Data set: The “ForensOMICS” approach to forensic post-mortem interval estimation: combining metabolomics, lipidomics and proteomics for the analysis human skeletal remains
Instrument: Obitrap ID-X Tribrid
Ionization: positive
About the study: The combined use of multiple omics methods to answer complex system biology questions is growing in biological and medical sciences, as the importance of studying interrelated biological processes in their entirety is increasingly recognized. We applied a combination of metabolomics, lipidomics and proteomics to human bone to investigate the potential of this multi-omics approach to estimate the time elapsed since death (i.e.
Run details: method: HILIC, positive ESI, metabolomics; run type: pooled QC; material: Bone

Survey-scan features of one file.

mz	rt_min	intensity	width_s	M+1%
842.524	6.55	7.4e4	16	-
757.034	6.55	6.9e4	6	-
929.573	6.55	6.5e4	9	48
902.626	6.55	5.9e4	4	-
274.273	6.55	5.3e4	18	-
822.069	6.56	1.2e5	8	-
412.783	6.56	1.0e5	6	-
669.753	6.56	8.4e4	10	-
684.763	6.56	5.9e4	12	-
859.100	6.56	5.6e4	6	-
655.413	6.58	1.2e5	6	-
146.120	6.58	1.1e5	6	-
776.484	6.58	1.1e5	13	-
451.813	6.58	1.1e5	2	-
156.076	6.58	1.0e5	6	-
930.076	6.58	7.4e4	6	-
538.678	6.58	6.0e4	13	-
828.514	6.58	5.3e4	10	-
386.203	6.61	7.6e4	6	-
173.461	6.64	2.3e5	3	-
171.076	6.64	1.4e5	5	-
134.117	6.64	1.2e5	5	-
128.081	6.64	9.2e4	4	-
189.123	6.64	8.5e4	5	-
341.181	6.64	6.6e4	7	-
254.053	6.64	5.6e4	7	-
198.087	6.65	8.4e4	6	-
114.055	6.65	8.3e4	5	-
142.049	6.66	6.2e4	6	-
261.155	6.67	1.6e5	6	-
572.932	6.67	6.2e4	9	-
556.307	6.67	5.2e4	5	-
314.181	6.68	2.2e5	6	17
140.081	6.68	6.9e4	5	-
479.643	6.70	7.8e4	5	-
184.133	6.70	5.5e4	6	-
120.101	6.71	1.7e5	12	-
428.213	6.71	1.0e5	8	31
636.444	6.71	9.8e4	8	-
139.097	6.71	8.6e4	5	-
310.241	6.71	8.4e4	12	-
159.149	6.71	7.1e4	3	-
302.181	6.71	6.8e4	5	-
504.337	6.71	6.3e4	14	-
168.113	6.71	6.0e4	6	-
844.584	6.71	5.7e4	7	-
422.383	6.71	5.5e4	12	-
157.097	6.71	5.1e4	4	-
127.097	6.74	1.2e5	5	-
245.160	6.74	1.2e5	5	-
173.128	6.74	1.1e5	6	-
118.097	6.74	1.1e5	5	-
398.203	6.75	7.7e4	6	-
114.066	6.76	2.2e5	2	-
420.185	6.77	5.2e4	8	-
173.460	6.78	2.1e5	4	-
144.101	6.78	1.1e5	5	-
571.247	6.78	8.8e4	5	-
734.310	6.78	5.1e4	5	-
114.066	6.79	3.2e5	4	-
160.108	6.79	3.2e5	5	-
126.066	6.79	7.2e4	5	-
201.159	6.79	5.1e4	6	-
172.119	6.81	3.7e5	5	8
151.086	6.81	2.2e5	5	-
567.694	6.81	9.9e4	3	-
347.207	6.81	5.5e4	5	-
475.218	6.82	5.8e4	5	-
538.286	6.83	1.9e5	5	25
173.462	6.83	1.6e5	3	-
269.112	6.83	7.2e4	5	-
537.192	6.84	1.3e5	4	-
546.139	6.84	7.2e4	5	-
187.126	6.84	5.7e4	11	-
592.144	6.84	5.1e4	5	-
275.159	6.86	9.8e4	5	-
489.805	6.87	2.9e5	9	-
190.143	6.87	2.6e5	5	-
521.771	6.87	2.3e5	18	16
410.787	6.87	2.1e5	17	-
469.799	6.87	2.0e5	19	-
487.810	6.87	5.9e4	23	-
451.813	6.87	5.6e4	10	-
519.776	6.87	5.5e4	7	-
429.809	6.87	5.4e4	11	-
430.793	6.87	5.2e4	28	-
427.813	6.88	1.5e5	9	-
428.797	6.88	1.1e5	9	-
412.218	6.88	7.2e4	7	-
510.825	6.88	5.8e4	5	-
214.154	6.89	3.0e5	4	11
132.101	6.89	7.1e4	7	-
258.192	6.89	6.5e4	4	-
102.127	6.89	5.7e4	75	-
127.072	6.89	1.5e5	5	-
313.150	6.89	5.6e4	5	-
880.612	6.89	5.1e4	12	-
213.134	6.91	1.4e5	6	-
157.108	6.92	1.2e5	6	-
399.198	6.95	7.6e4	5	-
382.172	6.95	6.4e4	3	-
611.720	6.95	5.2e4	18	-
288.166	6.96	1.7e5	5	-
203.102	6.96	1.1e5	5	-
483.255	6.98	6.4e4	5	-
173.461	6.99	1.8e5	4	-
262.164	6.99	1.1e5	6	-
132.113	7.01	2.3e5	5	-
525.265	7.02	7.0e4	9	-
178.143	7.04	3.2e5	5	10
146.117	7.04	1.5e5	6	-
513.821	7.04	5.1e4	9	-
312.154	7.05	1.0e5	5	-
144.076	7.05	9.3e4	5	-
304.885	7.05	6.9e4	9	-
352.147	7.05	5.8e4	8	-
408.789	7.07	8.7e4	4	-
568.715	7.07	8.3e4	16	-
139.987	7.08	1.9e5	13	-
186.980	7.08	1.4e5	9	-
115.086	7.08	1.2e5	2	-
171.123	7.08	6.4e4	5	-
275.170	7.08	6.2e4	3	-
106.049	7.08	5.9e4	4	-
626.395	7.08	5.8e4	7	-
512.821	7.09	3.0e5	31	-
140.995	7.09	1.4e5	10	-
470.810	7.10	3.7e5	9	14
184.985	7.10	3.2e5	14	-
306.891	7.10	1.6e5	10	-
143.958	7.10	1.6e5	6	-
687.638	7.10	1.3e5	8	-
451.789	7.10	1.2e5	30	29
587.737	7.10	1.1e5	19	-
638.698	7.10	1.1e5	4	-
301.887	7.10	1.0e5	9	-
280.867	7.10	9.6e4	7	-
141.983	7.10	9.3e4	7	-
488.821	7.10	8.5e4	9	-
468.815	7.10	7.6e4	10	46
186.956	7.10	7.0e4	6	-
145.954	7.10	6.2e4	8	-
588.721	7.10	5.5e4	8	-
173.461	7.11	2.4e5	2	-
308.887	7.11	7.4e4	6	-
161.969	7.11	6.9e4	13	-
527.714	7.11	5.5e4	10	-
478.774	7.11	5.2e4	3	-
115.086	7.12	1.4e5	3	-
226.154	7.12	8.4e4	5	-
138.054	7.12	6.0e4	6	-
141.958	7.12	5.3e4	12	-
127.086	7.13	1.0e5	7	-
329.228	7.13	8.1e4	4	-
217.154	7.13	8.0e4	5	-
190.049	7.14	1.1e5	5	-
134.117	7.15	9.9e4	5	-
173.460	7.19	1.7e5	3	-
573.297	7.19	7.5e4	4	-
425.214	7.21	1.2e5	5	23
369.176	7.22	1.1e5	9	-
196.144	7.22	8.5e4	5	-
453.208	7.22	7.0e4	7	-
470.235	7.22	6.2e4	6	-
283.139	7.22	6.1e4	6	-
183.112	7.22	5.8e4	5	-
426.282	7.22	5.3e4	5	-
181.025	7.25	1.1e5	5	-
636.966	7.25	5.1e4	2	-
118.097	7.26	3.2e5	2	-
150.077	7.29	7.7e4	5	-
173.139	7.30	2.7e5	5	-
270.107	7.30	1.4e5	6	-
330.165	7.30	1.3e5	6	-
533.716	7.30	1.2e5	2	-
346.183	7.30	8.3e4	5	-
287.134	7.30	7.0e4	7	-
349.182	7.30	5.9e4	13	-
224.127	7.31	5.3e4	4	-
393.209	7.31	5.1e4	10	-
173.459	7.32	1.1e5	3	-
496.250	7.32	5.7e4	6	-
270.191	7.32	5.5e4	5	-
572.231	7.34	1.3e5	5	-
595.307	7.34	1.0e5	5	30
284.206	7.35	9.4e4	27	-
697.438	7.35	6.6e4	12	-
636.778	7.35	5.4e4	6	-
141.077	7.37	3.5e5	4	-
313.150	7.37	9.9e4	7	-
441.208	7.37	9.3e4	4	-
366.202	7.37	8.5e4	5	-
901.622	7.37	8.5e4	5	-
710.446	7.37	8.3e4	3	-
660.984	7.37	6.8e4	14	-
199.143	7.37	5.4e4	5	-
651.983	7.37	5.3e4	11	-
115.086	7.38	1.7e5	5	-
173.103	7.38	1.0e5	6	-
424.218	7.38	6.4e4	5	-
